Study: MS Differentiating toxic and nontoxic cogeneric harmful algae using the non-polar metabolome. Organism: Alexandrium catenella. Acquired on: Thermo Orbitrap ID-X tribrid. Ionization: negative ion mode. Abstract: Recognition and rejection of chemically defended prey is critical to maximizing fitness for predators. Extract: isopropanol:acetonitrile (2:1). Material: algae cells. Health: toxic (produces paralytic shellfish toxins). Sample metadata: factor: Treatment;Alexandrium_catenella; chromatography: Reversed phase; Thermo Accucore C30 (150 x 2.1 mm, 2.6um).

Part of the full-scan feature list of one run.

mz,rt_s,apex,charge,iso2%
515.016,258,1.1e5,-,-
1241.727,258,1.0e5,-,-
922.551,258,4.9e5,1,-
844.535,258,2.2e5,-,-
1355.720,258,1.9e5,1,34
874.530,258,1.4e5,-,-
497.025,258,9.6e4,-,-
968.542,259,2.6e5,1,-
866.600,259,1.6e5,1,-
620.450,259,9.8e4,-,-
681.542,259,3.3e5,1,-
767.504,259,2.6e5,1,-
769.547,259,1.6e5,-,-
849.514,259,1.0e5,-,-
638.473,260,3.7e5,1,-
813.494,260,2.0e5,-,-
755.532,260,1.6e5,1,-
866.564,260,1.2e5,1,-
368.999,260,1.1e5,-,-
194.989,260,1.0e5,-,-
696.480,260,9.5e4,-,-
299.099,261,5.4e5,-,-
699.516,261,4.8e5,1,-
611.453,261,1.3e5,-,-
714.508,261,1.2e5,1,-
212.911,261,1.2e5,-,-
537.018,261,1.1e5,-,-
483.009,261,9.4e4,-,-
669.461,261,1.4e5,-,-
174.956,261,1.2e5,-,-
384.356,261,1.0e5,-,-
1041.545,262,2.9e5,1,-
345.104,262,2.3e5,-,-
521.470,262,2.3e5,1,-
610.505,262,1.7e5,-,-
1007.612,262,1.3e5,-,-
479.091,262,1.1e5,-,-
891.546,262,1.1e5,-,-
706.538,262,9.9e4,-,-
283.001,262,9.8e4,-,-
